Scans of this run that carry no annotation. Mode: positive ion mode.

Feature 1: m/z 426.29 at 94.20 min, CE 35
#m/z (Th)  intensity
133.09  272
185.00  382
228.09  999
242.33  684
243.20  276
282.88  302
315.49  402
339.38  738
366.30  166
377.23  344
381.25  343
390.57  206
391.23  964
398.48  489
408.22  336
408.93  366
409.94  408
422.82  368

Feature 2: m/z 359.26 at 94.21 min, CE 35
#m/z (Th)  intensity
133.00  18
135.21  12
153.38  14
159.08  27
173.03  16
221.34  16
233.18  17
247.39  48
251.22  260
265.24  218
315.06  13
323.36  14
341.36  999
342.03  15
343.46  23

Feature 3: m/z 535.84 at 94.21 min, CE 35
#m/z (Th)  intensity
229.26  224
284.07  111
313.14  293
500.03  250
501.25  288
513.08  219
517.76  999
521.06  406

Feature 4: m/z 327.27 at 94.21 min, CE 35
#m/z (Th)  intensity
110.96  21
123.03  26
128.81  34
144.18  37
156.26  24
158.95  24
184.18  24
201.65  84
213.63  36
225.35  32
226.13  27
228.11  44
250.03  49
279.23  48
282.32  39
297.09  227
310.21  999
310.86  64

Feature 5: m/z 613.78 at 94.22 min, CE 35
#m/z (Th)  intensity
182.27  193
399.07  227
420.30  964
454.34  133
455.41  527
475.60  280
527.36  212
528.09  492
542.34  113
572.21  305
595.64  698
596.58  999

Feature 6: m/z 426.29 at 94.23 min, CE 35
#m/z (Th)  intensity
148.96  120
161.16  120
214.20  399
239.14  228
260.30  234
281.11  270
355.79  103
356.46  407
365.41  318
380.32  155
385.07  999
390.19  149
395.06  409
408.11  909

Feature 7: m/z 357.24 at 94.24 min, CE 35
#m/z (Th)  intensity
125.06  10
133.09  65
135.19  13
151.22  16
177.19  20
190.99  19
233.08  18
236.99  42
247.15  99
251.28  327
253.33  21
265.31  72
269.31  22
299.13  30
314.92  46
323.49  53
341.34  999
342.09  55

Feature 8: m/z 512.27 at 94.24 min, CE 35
#m/z (Th)  intensity
180.98  358
273.06  210
278.62  200
451.37  488
494.06  537
495.39  999

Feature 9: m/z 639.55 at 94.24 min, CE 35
#m/z (Th)  intensity
205.01  200
241.01  261
371.85  145
389.19  347
485.40  329
508.82  269
536.29  211
576.32  261
581.73  120
611.56  203
621.67  999

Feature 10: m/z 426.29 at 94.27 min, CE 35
#m/z (Th)  intensity
144.81  58
223.41  31
245.35  27
267.21  85
281.01  55
285.51  72
301.40  26
313.48  71
328.19  138
339.26  50
350.51  138
356.99  48
380.37  80
390.31  31
391.39  70
406.46  135
408.40  999
409.22  156

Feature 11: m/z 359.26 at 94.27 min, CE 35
#m/z (Th)  intensity
132.90  41
134.99  63
136.84  15
173.77  17
180.96  33
197.11  17
235.45  17
239.23  11
251.38  264
265.32  188
267.41  10
271.44  18
278.20  11
303.04  19
338.48  42
341.29  999

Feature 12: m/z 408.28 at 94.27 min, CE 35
#m/z (Th)  intensity
122.72  148
132.95  132
189.07  115
208.67  331
261.00  98
263.40  131
265.30  254
286.11  87
318.77  120
335.25  103
336.18  167
337.52  144
343.24  184
370.56  134
372.92  317
376.32  148
390.35  999
399.17  276

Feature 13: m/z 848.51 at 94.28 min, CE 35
#m/z (Th)  intensity
269.24  401
291.38  956
560.19  226
707.28  320
724.91  999
830.57  939
831.48  320

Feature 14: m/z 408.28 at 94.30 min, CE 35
#m/z (Th)  intensity
161.10  259
181.17  739
227.44  209
267.35  308
297.74  156
312.59  851
359.18  410
373.03  480
377.15  587
380.73  316
391.20  999

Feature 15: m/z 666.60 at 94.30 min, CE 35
#m/z (Th)  intensity
230.88  104
237.12  886
313.91  282
389.20  255
520.62  105
528.14  80
600.00  593
622.41  96
649.43  999

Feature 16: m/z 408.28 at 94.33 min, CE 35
#m/z (Th)  intensity
134.65  125
247.34  61
265.27  183
310.18  77
318.99  571
336.63  164
341.50  578
350.00  229
355.22  145
372.36  999
390.33  683
391.12  150

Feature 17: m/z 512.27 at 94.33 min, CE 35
#m/z (Th)  intensity
168.98  176
306.28  846
437.10  248
469.90  213
495.02  999

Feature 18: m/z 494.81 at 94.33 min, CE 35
#m/z (Th)  intensity
244.31  23
267.24  21
418.34  24
428.28  18
431.42  23
448.34  34
449.25  23
453.98  999
467.22  10
474.52  35
477.22  41

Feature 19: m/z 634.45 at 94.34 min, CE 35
#m/z (Th)  intensity
209.10  252
235.43  470
299.14  999
335.33  945
378.56  317
387.18  209
397.31  317
573.16  708
606.34  492
617.31  611

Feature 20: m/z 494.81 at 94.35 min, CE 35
#m/z (Th)  intensity
298.66  36
421.61  42
439.28  21
450.15  33
453.89  999
471.48  372
477.44  32

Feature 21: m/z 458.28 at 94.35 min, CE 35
#m/z (Th)  intensity
158.57  434
187.16  210
242.51  461
251.10  623
384.63  115
408.96  999
410.47  517
414.09  96
417.37  146
422.91  396
430.24  483
440.79  506

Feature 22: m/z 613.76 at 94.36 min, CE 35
#m/z (Th)  intensity
193.05  81
401.56  220
454.60  374
476.85  277
485.40  530
549.39  999
577.65  467
596.61  397

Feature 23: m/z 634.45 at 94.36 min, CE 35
#m/z (Th)  intensity
220.72  19
228.45  35
238.74  47
336.29  35
466.89  66
482.85  24
491.06  60
563.40  51
577.63  48
616.24  18
617.39  999
618.96  22

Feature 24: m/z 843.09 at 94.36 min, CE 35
#m/z (Th)  intensity
724.69  861
824.62  999
833.45  632

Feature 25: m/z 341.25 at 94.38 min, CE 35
#m/z (Th)  intensity
110.97  32
119.04  30
120.98  60
143.01  67
159.05  27
164.97  48
172.96  45
177.10  39
210.98  55
228.85  26
243.29  35
295.43  89
299.34  65
303.48  29
305.11  46
320.37  71
323.36  999
325.19  32

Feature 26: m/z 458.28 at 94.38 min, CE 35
#m/z (Th)  intensity
283.44  119
296.18  159
309.90  232
346.31  87
360.46  107
372.40  119
400.24  98
409.10  288
412.22  171
413.61  133
417.04  330
421.57  118
425.30  106
426.17  98
427.27  192
436.09  218
440.25  999
441.38  584

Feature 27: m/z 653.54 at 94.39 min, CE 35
#m/z (Th)  intensity
323.28  166
351.15  137
387.51  124
389.78  115
401.68  158
403.29  194
407.10  186
523.57  108
599.63  330
612.32  359
635.43  999
636.41  369

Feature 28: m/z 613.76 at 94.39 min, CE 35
#m/z (Th)  intensity
356.00  685
367.13  239
395.46  986
417.10  322
464.36  281
539.97  767
596.06  950
596.68  999

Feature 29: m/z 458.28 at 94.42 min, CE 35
#m/z (Th)  intensity
135.35  102
219.20  322
225.06  240
279.05  254
305.14  173
318.14  317
388.95  199
409.28  336
413.16  487
429.01  514
440.16  999

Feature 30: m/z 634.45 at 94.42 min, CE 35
#m/z (Th)  intensity
233.36  16
235.18  91
255.39  29
291.56  46
316.87  33
321.92  70
335.26  133
369.26  23
423.31  51
459.47  70
543.02  125
551.33  106
573.47  27
584.75  88
595.50  45
617.22  999
617.82  165

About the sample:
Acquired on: LTQ-FT (Thermo Fisher Scientific)
Sample: blank or medium control
Project: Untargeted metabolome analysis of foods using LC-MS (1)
